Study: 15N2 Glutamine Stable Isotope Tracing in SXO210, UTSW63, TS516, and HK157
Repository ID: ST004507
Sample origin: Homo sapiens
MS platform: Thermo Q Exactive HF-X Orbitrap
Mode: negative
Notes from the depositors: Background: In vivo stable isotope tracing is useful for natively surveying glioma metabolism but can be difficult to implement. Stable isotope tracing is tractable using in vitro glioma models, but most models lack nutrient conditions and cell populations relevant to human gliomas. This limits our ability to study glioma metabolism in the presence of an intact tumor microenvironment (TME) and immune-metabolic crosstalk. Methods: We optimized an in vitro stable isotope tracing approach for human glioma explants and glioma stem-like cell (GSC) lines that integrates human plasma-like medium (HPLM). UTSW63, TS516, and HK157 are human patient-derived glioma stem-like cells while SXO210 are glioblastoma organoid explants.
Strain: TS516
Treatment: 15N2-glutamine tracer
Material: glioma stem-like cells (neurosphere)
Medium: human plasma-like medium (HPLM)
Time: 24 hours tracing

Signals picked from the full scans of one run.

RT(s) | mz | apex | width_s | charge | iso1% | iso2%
371 | 306.960 | 5.6e4 | 7 | - | - | -
371 | 133.031 | 5.1e4 | 8 | - | - | -
371 | 269.004 | 4.6e4 | 5 | - | - | -
371 | 125.025 | 4.5e4 | 18 | - | - | -
371 | 138.031 | 4.3e4 | 51 | - | - | -
371 | 190.993 | 4.2e4 | 7 | - | - | -
372 | 160.010 | 4.3e4 | 9 | - | - | -
373 | 201.025 | 7.1e5 | 14 | - | - | -
373 | 360.932 | 2.2e5 | 67 | - | - | -
373 | 345.015 | 1.1e5 | 25 | - | - | -
373 | 508.964 | 5.7e4 | 16 | - | - | -
373 | 524.938 | 5.6e4 | 35 | - | - | -
373 | 458.966 | 3.9e4 | 27 | - | - | -
374 | 334.895 | 6.7e4 | 22 | - | - | -
374 | 548.899 | 4.7e4 | 32 | - | - | -
374 | 141.008 | 4.2e4 | 21 | - | - | -
376 | 246.981 | 3.0e5 | 74 | - | - | -
376 | 140.986 | 2.0e5 | 12 | - | - | -
376 | 368.976 | 5.8e4 | 25 | - | - | -
376 | 363.906 | 3.9e4 | 12 | - | - | -
377 | 416.898 | 6.1e4 | 22 | - | - | -
377 | 119.010 | 5.8e4 | 48 | - | - | -
377 | 400.867 | 5.8e4 | 35 | - | - | -
377 | 458.909 | 4.9e4 | 28 | - | - | -
378 | 442.935 | 1.2e5 | 21 | - | - | -
378 | 482.927 | 7.3e4 | 41 | - | - | -
378 | 466.953 | 5.7e4 | 25 | - | - | -
378 | 146.046 | 5.6e4 | 8 | - | - | -
378 | 294.960 | 3.8e4 | 26 | - | - | -
378 | 162.982 | 3.6e4 | 46 | - | - | -
378 | 342.882 | 3.5e4 | 29 | - | - | -
379 | 110.036 | 6.4e5 | 6 | - | - | -
379 | 262.955 | 4.2e5 | 74 | - | - | -
379 | 344.958 | 2.7e5 | 70 | 1 | 7 | -
379 | 328.984 | 1.8e5 | 69 | - | - | -
379 | 318.921 | 1.6e5 | 71 | - | - | -
379 | 400.924 | 1.2e5 | 41 | - | - | -
379 | 580.904 | 4.2e4 | 23 | - | - | -
380 | 201.025 | 7.9e5 | 8 | 1 | 6 | 13
380 | 128.010 | 3.6e5 | 35 | - | - | -
380 | 302.947 | 2.0e5 | 73 | - | - | -
380 | 157.087 | 1.0e5 | 77 | - | - | -
380 | 368.919 | 8.6e4 | 33 | - | - | -
380 | 466.896 | 6.8e4 | 19 | - | - | -
380 | 376.963 | 6.5e4 | 28 | - | - | -
380 | 157.027 | 4.8e4 | 9 | - | - | -
380 | 256.995 | 4.6e4 | 23 | - | - | -
380 | 463.009 | 3.9e4 | 11 | - | - | -
381 | 110.036 | 6.2e5 | 11 | - | - | -
381 | 286.973 | 1.3e5 | 37 | - | - | -
381 | 307.112 | 1.2e5 | 8 | 1 | 26 | -
381 | 286.916 | 8.9e4 | 16 | - | - | -
381 | 338.998 | 3.9e4 | 39 | - | - | -
383 | 141.013 | 1.2e5 | 69 | - | - | -
383 | 173.056 | 7.9e4 | 46 | - | - | -
383 | 224.862 | 6.2e4 | 20 | - | - | -
383 | 498.901 | 5.5e4 | 25 | - | - | -
383 | 318.995 | 4.8e4 | 21 | - | - | -
384 | 384.951 | 1.2e5 | 22 | - | - | -
384 | 152.002 | 5.7e4 | 7 | - | - | -
384 | 352.945 | 3.9e4 | 20 | - | - | -
384 | 116.928 | 3.7e4 | 29 | - | - | -
384 | 390.894 | 3.7e4 | 25 | - | - | -
384 | 119.037 | 3.4e4 | 13 | - | - | -
385 | 140.986 | 2.1e5 | 16 | - | - | -
385 | 201.013 | 1.1e5 | 8 | - | - | -
386 | 74.025 | 1.7e5 | 9 | - | - | -
386 | 198.038 | 1.3e5 | 7 | - | - | -
386 | 238.994 | 1.1e5 | 71 | - | - | -
386 | 119.011 | 5.8e4 | 57 | - | - | -
386 | 156.954 | 4.5e4 | 15 | - | - | -
387 | 283.081 | 3.6e4 | 7 | - | - | -
388 | 114.079 | 8.6e4 | 9 | - | - | -
388 | 272.045 | 6.3e4 | 7 | - | - | -
388 | 400.000 | 4.4e4 | 6 | - | - | -
388 | 215.007 | 4.1e4 | 8 | - | - | -
388 | 129.031 | 4.0e4 | 19 | - | - | -
388 | 127.999 | 3.5e4 | 23 | - | - | -
390 | 282.084 | 4.2e5 | 9 | 1 | 11 | -
390 | 212.033 | 1.7e5 | 8 | - | - | -
390 | 198.074 | 1.5e5 | 8 | - | - | -
390 | 256.067 | 1.0e5 | 7 | - | - | -
390 | 364.087 | 7.8e4 | 12 | - | - | -
390 | 154.048 | 6.7e4 | 8 | - | - | -
390 | 317.997 | 5.6e4 | 7 | - | - | -
390 | 236.051 | 5.5e4 | 6 | - | - | -
390 | 278.062 | 5.1e4 | 7 | - | - | -
390 | 200.030 | 4.0e4 | 7 | - | - | -
390 | 482.003 | 3.9e4 | 6 | - | - | -
390 | 253.117 | 3.9e4 | 5 | - | - | -
391 | 109.004 | 6.5e5 | 20 | - | - | -
391 | 117.068 | 4.6e5 | 7 | - | - | -
391 | 199.033 | 2.8e5 | 8 | - | - | -
391 | 156.006 | 1.6e5 | 7 | - | - | -
391 | 251.101 | 1.6e5 | 6 | - | - | -
391 | 112.017 | 1.2e5 | 7 | - | - | -
391 | 197.056 | 1.1e5 | 8 | - | - | -
391 | 172.014 | 1.1e5 | 8 | - | - | -
391 | 155.009 | 8.5e4 | 9 | - | - | -
391 | 157.004 | 6.8e4 | 8 | - | - | -
391 | 113.014 | 5.4e4 | 6 | - | - | -
391 | 252.098 | 4.5e4 | 6 | - | - | -
391 | 187.038 | 3.9e4 | 7 | - | - | -
391 | 415.974 | 3.6e4 | 7 | - | - | -
392 | 182.043 | 6.7e4 | 8 | - | - | -
392 | 211.082 | 4.0e4 | 6 | - | - | -
393 | 196.072 | 4.2e4 | 8 | - | - | -
393 | 219.077 | 3.6e4 | 6 | - | - | -
395 | 142.975 | 5.3e5 | 7 | - | - | -
395 | 112.985 | 4.1e5 | 7 | - | - | -
395 | 105.019 | 2.5e5 | 7 | - | - | -
395 | 202.987 | 1.8e5 | 9 | - | - | -
395 | 187.009 | 1.8e5 | 9 | 1 | 18 | -
395 | 91.003 | 1.5e5 | 7 | - | - | -
395 | 210.038 | 1.3e5 | 7 | - | - | -
395 | 211.035 | 9.5e4 | 7 | - | - | -
395 | 213.013 | 8.1e4 | 8 | - | - | -
395 | 248.939 | 6.6e4 | 11 | - | - | -
395 | 256.086 | 5.2e4 | 8 | - | - | -
395 | 151.014 | 4.4e4 | 9 | - | - | -
395 | 264.913 | 3.6e4 | 20 | - | - | -
395 | 188.971 | 3.6e4 | 5 | - | - | -
397 | 140.986 | 2.2e5 | 13 | - | - | -
397 | 214.010 | 6.4e4 | 8 | - | - | -
397 | 166.993 | 5.9e4 | 8 | - | - | -
397 | 150.017 | 5.1e4 | 7 | - | - | -
397 | 255.016 | 4.9e4 | 50 | - | - | -
397 | 209.004 | 4.9e4 | 13 | - | - | -
397 | 330.942 | 4.6e4 | 11 | - | - | -
398 | 84.991 | 4.9e4 | 11 | - | - | -
398 | 232.965 | 4.4e4 | 13 | - | - | -
399 | 105.019 | 1.8e5 | 7 | - | - | -
399 | 305.078 | 8.8e4 | 7 | - | - | -
399 | 257.057 | 7.4e4 | 8 | - | - | -
399 | 297.047 | 4.6e4 | 9 | - | - | -
399 | 397.042 | 4.6e4 | 9 | - | - | -
399 | 238.091 | 3.8e4 | 6 | - | - | -
399 | 79.957 | 3.6e4 | 9 | - | - | -
400 | 322.069 | 3.2e5 | 8 | 1 | 10 | -
400 | 295.050 | 1.7e5 | 9 | - | - | -
400 | 129.033 | 1.6e5 | 6 | - | - | -
400 | 497.172 | 1.3e5 | 7 | - | - | -
400 | 338.043 | 1.2e5 | 7 | - | - | -
400 | 237.158 | 1.1e5 | 5 | - | - | -
400 | 357.050 | 8.9e4 | 8 | - | - | -
400 | 513.145 | 6.4e4 | 6 | - | - | -
400 | 237.084 | 4.9e4 | 5 | - | - | -
400 | 238.088 | 4.4e4 | 8 | - | - | -
400 | 521.056 | 4.4e4 | 12 | - | - | -
400 | 311.024 | 4.4e4 | 9 | - | - | -
401 | 335.068 | 2.6e5 | 8 | 1 | 12 | -
401 | 275.047 | 2.5e5 | 8 | - | - | -
401 | 341.076 | 1.3e5 | 8 | - | - | -
401 | 237.023 | 1.1e5 | 8 | - | - | -
401 | 401.097 | 9.2e4 | 8 | - | - | -
401 | 423.079 | 7.8e4 | 8 | - | - | -
401 | 396.984 | 6.1e4 | 13 | - | - | -
401 | 237.098 | 5.5e4 | 6 | - | - | -
401 | 478.986 | 4.3e4 | 19 | - | - | -
401 | 381.068 | 3.9e4 | 11 | - | - | -
402 | 439.053 | 6.1e4 | 9 | - | - | -
402 | 417.071 | 5.3e4 | 9 | - | - | -
404 | 158.989 | 2.2e5 | 32 | - | - | -
404 | 141.048 | 1.9e5 | 19 | - | - | -
404 | 143.071 | 1.2e5 | 281 | - | - | -
404 | 236.992 | 1.2e5 | 26 | - | - | -
404 | 237.095 | 9.1e4 | 11 | - | - | -
404 | 237.160 | 7.1e4 | 8 | - | - | -
404 | 132.982 | 4.0e4 | 32 | - | - | -
405 | 157.027 | 4.3e4 | 19 | - | - | -
405 | 141.007 | 3.8e4 | 21 | - | - | -
406 | 223.020 | 2.4e5 | 29 | - | - | -
406 | 278.986 | 9.5e4 | 51 | - | - | -
406 | 442.992 | 5.6e4 | 16 | - | - | -
406 | 447.034 | 3.6e4 | 21 | - | - | -
406 | 141.026 | 3.6e4 | 22 | - | - | -
407 | 174.992 | 1.8e5 | 50 | - | - | -
407 | 426.961 | 1.4e5 | 22 | - | - | -
407 | 305.023 | 1.3e5 | 19 | - | - | -
407 | 360.989 | 1.2e5 | 27 | - | - | -
407 | 410.987 | 8.0e4 | 55 | - | - | -
407 | 320.997 | 7.3e4 | 25 | - | - | -
407 | 381.010 | 6.6e4 | 19 | - | - | -
407 | 387.026 | 6.6e4 | 14 | - | - | -
407 | 226.002 | 4.6e4 | 8 | - | - | -
407 | 418.974 | 3.5e4 | 9 | - | - | -
407 | 580.905 | 3.5e4 | 13 | - | - | -
408 | 146.046 | 5.7e5 | 3 | - | - | -
408 | 299.006 | 1.1e5 | 19 | - | - | -
408 | 124.991 | 9.0e4 | 8 | - | - | -
408 | 174.954 | 8.1e4 | 60 | - | - | -
408 | 270.935 | 7.6e4 | 29 | - | - | -
408 | 146.082 | 7.2e4 | 7 | - | - | -
408 | 87.020 | 6.5e4 | 61 | - | - | -
408 | 183.027 | 5.3e4 | 8 | - | - | -
408 | 194.940 | 4.5e4 | 32 | - | - | -
408 | 119.011 | 4.1e4 | 12 | - | - | -
408 | 540.912 | 3.9e4 | 21 | - | - | -
408 | 124.974 | 3.9e4 | 12 | - | - | -
408 | 564.930 | 3.8e4 | 25 | - | - | -
408 | 463.012 | 3.8e4 | 19 | - | - | -
408 | 156.955 | 3.8e4 | 15 | - | - | -
408 | 157.028 | 3.7e4 | 19 | - | - | -
408 | 168.949 | 3.6e4 | 15 | - | - | -
409 | 278.929 | 1.9e5 | 68 | - | - | -
409 | 220.119 | 1.3e5 | 8 | - | - | -
409 | 365.031 | 6.9e4 | 18 | - | - | -
409 | 508.964 | 5.1e4 | 16 | - | - | -
411 | 263.012 | 1.1e5 | 57 | - | - | -
411 | 376.906 | 5.7e4 | 55 | - | - | -
412 | 264.953 | 4.8e4 | 16 | - | - | -
412 | 336.971 | 3.8e4 | 20 | - | - | -
413 | 262.069 | 2.7e5 | 9 | 1 | 12 | -
413 | 120.038 | 1.5e5 | 109 | - | - | -
413 | 137.035 | 1.4e5 | 7 | - | - | -
413 | 278.043 | 1.0e5 | 9 | - | - | -
413 | 344.072 | 5.1e4 | 6 | - | - | -
413 | 176.056 | 4.2e4 | 13 | - | - | -
413 | 366.054 | 3.9e4 | 7 | - | - | -
413 | 374.920 | 3.7e4 | 48 | - | - | -
413 | 464.031 | 3.6e4 | 7 | - | - | -
413 | 360.046 | 3.5e4 | 11 | - | - | -
414 | 102.019 | 4.6e5 | 8 | - | - | -
414 | 202.048 | 1.7e5 | 11 | - | - | -
414 | 284.051 | 1.1e5 | 9 | - | - | -
414 | 218.022 | 1.1e5 | 9 | - | - | -
414 | 300.025 | 9.9e4 | 9 | - | - | -
414 | 382.028 | 8.3e4 | 9 | - | - | -
414 | 157.036 | 3.9e4 | 8 | - | - | -
415 | 232.979 | 1.1e5 | 64 | - | - | -
415 | 265.044 | 8.7e4 | 8 | - | - | -
415 | 127.003 | 4.8e4 | 11 | - | - | -
415 | 360.130 | 3.6e4 | 11 | - | - | -
416 | 238.025 | 4.6e4 | 9 | - | - | -
418 | 99.006 | 3.4e5 | 76 | - | - | -
418 | 154.947 | 3.0e5 | 99 | - | - | -
418 | 119.037 | 3.9e4 | 14 | - | - | -
419 | 72.993 | 6.1e5 | 22 | - | - | -
419 | 336.887 | 3.9e4 | 36 | - | - | -
420 | 75.009 | 4.0e5 | 12 | - | - | -
420 | 170.997 | 3.4e5 | 7 | - | - | -
420 | 156.993 | 7.8e4 | 27 | - | - | -
422 | 128.010 | 5.0e5 | 59 | - | - | -
422 | 155.004 | 7.8e4 | 22 | - | - | -
422 | 169.031 | 5.1e4 | 24 | - | - | -
422 | 168.949 | 4.9e4 | 11 | - | - | -
422 | 142.996 | 4.6e4 | 32 | - | - | -
422 | 270.942 | 4.1e4 | 29 | - | - | -
422 | 265.929 | 3.7e4 | 19 | - | - | -
424 | 102.056 | 5.0e5 | 8 | - | - | -
424 | 140.986 | 1.3e5 | 11 | - | - | -
424 | 101.981 | 8.7e4 | 34 | - | - | -
425 | 228.018 | 1.8e5 | 11 | - | - | -
426 | 242.051 | 4.5e5 | 41 | - | - | -
426 | 145.062 | 6.0e4 | 6 | - | - | -
426 | 114.980 | 4.9e4 | 20 | - | - | -
426 | 340.924 | 3.5e4 | 14 | - | - | -
427 | 234.999 | 9.7e4 | 6 | - | - | -
427 | 174.977 | 7.8e4 | 5 | - | - | -
427 | 157.061 | 4.7e4 | 18 | - | - | -
427 | 235.953 | 3.9e4 | 25 | - | - | -
427 | 342.882 | 3.8e4 | 33 | - | - | -
428 | 210.954 | 7.4e4 | 5 | - | - | -
428 | 320.913 | 5.6e4 | 31 | - | - | -
429 | 116.972 | 5.6e5 | 6 | - | - | -
431 | 382.062 | 5.9e4 | 8 | - | - | -
432 | 119.947 | 6.2e5 | 11 | - | - | -
432 | 78.959 | 2.9e5 | 5 | - | - | -
432 | 294.051 | 1.0e5 | 8 | - | - | -
432 | 132.030 | 8.6e4 | 7 | - | - | -
432 | 230.032 | 7.7e4 | 27 | - | - | -
432 | 360.080 | 7.7e4 | 8 | - | - | -
432 | 398.036 | 7.1e4 | 8 | - | - | -
432 | 212.874 | 5.5e4 | 21 | - | - | -
432 | 281.052 | 4.9e4 | 6 | - | - | -
432 | 358.018 | 4.9e4 | 8 | - | - | -
432 | 415.138 | 4.3e4 | 5 | - | - | -
432 | 124.984 | 4.1e4 | 21 | - | - | -
433 | 278.077 | 3.0e5 | 8 | 1 | 12 | -
433 | 254.032 | 2.7e5 | 7 | - | - | -
433 | 222.936 | 8.8e4 | 27 | - | - | -
433 | 373.991 | 8.0e4 | 8 | - | - | -
433 | 274.051 | 6.5e4 | 7 | - | - | -
433 | 376.054 | 5.0e4 | 6 | - | - | -
433 | 336.036 | 3.9e4 | 6 | - | - | -
433 | 316.033 | 3.9e4 | 6 | - | - | -
433 | 279.057 | 3.8e4 | 20 | - | - | -
434 | 217.048 | 3.0e5 | 8 | 1 | 7 | 31
434 | 152.002 | 1.1e5 | 7 | - | - | -
434 | 270.007 | 1.0e5 | 8 | - | - | -
434 | 256.030 | 8.2e4 | 8 | - | - | -
434 | 168.985 | 6.6e4 | 15 | - | - | -
434 | 100.985 | 5.5e4 | 26 | - | - | -
434 | 383.114 | 5.3e4 | 9 | - | - | -
434 | 376.137 | 3.7e4 | 7 | - | - | -
434 | 196.078 | 3.7e4 | 8 | - | - | -
435 | 105.019 | 2.0e5 | 8 | - | - | -
435 | 369.120 | 1.2e5 | 9 | - | - | -
435 | 132.923 | 5.0e4 | 22 | - | - | -
435 | 112.016 | 3.6e4 | 13 | - | - | -
435 | 87.047 | 3.5e4 | 26 | - | - | -
436 | 121.944 | 2.4e5 | 25 | - | - | -
436 | 71.014 | 2.3e5 | 18 | - | - | -
436 | 307.084 | 7.7e4 | 16 | - | - | -
436 | 278.903 | 4.5e4 | 25 | - | - | -
436 | 153.017 | 4.2e4 | 34 | - | - | -
438 | 116.972 | 5.7e5 | 12 | - | - | -
438 | 179.056 | 5.5e5 | 34 | - | - | -
438 | 118.969 | 1.9e5 | 32 | - | - | -
438 | 238.910 | 1.3e5 | 27 | - | - | -
438 | 132.946 | 9.9e4 | 25 | - | - | -
438 | 254.884 | 4.5e4 | 26 | - | - | -
438 | 294.877 | 4.3e4 | 31 | - | - | -
438 | 95.014 | 4.3e4 | 35 | - | - | -
438 | 180.952 | 3.9e4 | 29 | - | - | -
438 | 217.023 | 3.8e4 | 19 | - | - | -
438 | 134.943 | 3.6e4 | 20 | - | - | -
438 | 76.959 | 3.5e4 | 15 | - | - | -
439 | 72.993 | 6.3e5 | 8 | - | - | -
439 | 113.024 | 5.7e5 | 42 | - | - | -
439 | 101.024 | 2.8e5 | 87 | - | - | -
439 | 161.045 | 1.0e5 | 34 | - | - | -
439 | 215.028 | 6.1e4 | 21 | - | - | -
439 | 164.038 | 5.3e4 | 7 | - | - | -
439 | 240.908 | 4.5e4 | 23 | - | - | -
440 | 187.097 | 2.3e5 | 9 | - | - | -
440 | 74.962 | 7.9e4 | 16 | - | - | -
440 | 214.866 | 6.4e4 | 15 | - | - | -
440 | 92.929 | 5.6e4 | 9 | - | - | -
440 | 132.923 | 4.3e4 | 5 | - | - | -
440 | 145.962 | 3.8e4 | 13 | - | - | -
441 | 239.077 | 1.5e5 | 33 | - | - | -
441 | 278.845 | 4.8e4 | 14 | - | - | -
441 | 149.045 | 4.3e4 | 29 | - | - | -
442 | 139.984 | 1.3e5 | 8 | - | - | -
442 | 143.035 | 1.3e5 | 34 | - | - | -
442 | 196.900 | 9.8e4 | 11 | - | - | -
442 | 204.913 | 9.4e4 | 35 | - | - | -
442 | 215.092 | 6.5e4 | 5 | - | - | -
442 | 141.049 | 6.2e4 | 6 | - | - | -
442 | 262.871 | 6.0e4 | 15 | - | - | -
442 | 244.905 | 5.5e4 | 8 | - | - | -
442 | 202.019 | 5.3e4 | 7 | - | - | -
442 | 180.926 | 4.9e4 | 15 | - | - | -
442 | 156.965 | 4.8e4 | 19 | - | - | -
442 | 111.009 | 3.9e4 | 62 | - | - | -
442 | 134.925 | 3.7e4 | 12 | - | - | -
443 | 88.040 | 5.2e5 | 4 | - | - | -
443 | 112.017 | 1.8e5 | 5 | - | - | -
443 | 141.020 | 7.6e4 | 16 | - | - | -
443 | 214.975 | 7.3e4 | 7 | - | - | -
443 | 198.892 | 3.6e4 | 9 | - | - | -
445 | 88.004 | 7.3e5 | 21 | - | - | -
445 | 167.020 | 6.9e5 | 6 | - | - | -
445 | 254.035 | 1.3e5 | 12 | - | - | -
445 | 174.007 | 3.7e4 | 27 | - | - | -
446 | 89.024 | 7.9e5 | 16 | - | - | -
446 | 288.049 | 3.6e5 | 8 | 1 | 12 | -
446 | 287.052 | 2.7e5 | 6 | - | - | -
446 | 111.020 | 2.7e5 | 9 | - | - | -
446 | 113.014 | 1.1e5 | 8 | - | - | -
446 | 173.957 | 1.1e5 | 90 | - | - | -
446 | 257.036 | 1.0e5 | 13 | - | - | -
446 | 323.079 | 8.3e4 | 7 | - | - | -
446 | 310.114 | 6.9e4 | 8 | - | - | -
446 | 134.047 | 6.6e4 | 9 | - | - | -
446 | 328.925 | 6.3e4 | 19 | - | - | -
446 | 275.046 | 4.0e4 | 7 | - | - | -
446 | 139.015 | 3.7e4 | 33 | - | - | -
446 | 85.999 | 3.6e4 | 39 | - | - | -
447 | 112.017 | 3.3e5 | 3 | - | - | -
447 | 289.046 | 1.6e5 | 7 | - | - | -
447 | 131.046 | 1.4e5 | 7 | - | - | -
447 | 210.002 | 1.2e5 | 13 | - | - | -
447 | 234.047 | 1.2e5 | 10 | - | - | -
447 | 225.976 | 1.0e5 | 13 | - | - | -
447 | 169.029 | 6.7e4 | 8 | - | - | -
447 | 327.077 | 5.5e4 | 9 | - | - | -
447 | 138.031 | 4.9e4 | 35 | - | - | -
447 | 273.982 | 4.9e4 | 6 | - | - | -
447 | 235.953 | 4.7e4 | 8 | - | - | -
448 | 198.015 | 7.8e4 | 17 | - | - | -
448 | 343.051 | 7.3e4 | 9 | - | - | -
448 | 96.960 | 5.7e4 | 6 | - | - | -
448 | 144.030 | 5.3e4 | 9 | - | - | -
448 | 276.931 | 5.1e4 | 9 | - | - | -
448 | 155.038 | 4.0e4 | 18 | - | - | -
449 | 152.044 | 5.5e5 | 10 | - | - | -
449 | 316.116 | 5.1e5 | 9 | 1 | 11 | -
449 | 203.994 | 4.8e5 | 9 | - | - | -
449 | 212.065 | 3.7e5 | 10 | - | - | -
449 | 215.039 | 3.0e5 | 10 | - | - | -
449 | 341.072 | 2.6e5 | 8 | - | - | -
449 | 387.165 | 2.2e5 | 7 | - | - | -
449 | 436.165 | 1.8e5 | 6 | - | - | -
449 | 145.999 | 1.8e5 | 10 | - | - | -
449 | 282.033 | 1.7e5 | 9 | - | - | -
449 | 360.011 | 1.6e5 | 11 | - | - | -
449 | 292.072 | 1.4e5 | 9 | - | - | -
449 | 228.039 | 1.2e5 | 10 | - | - | -
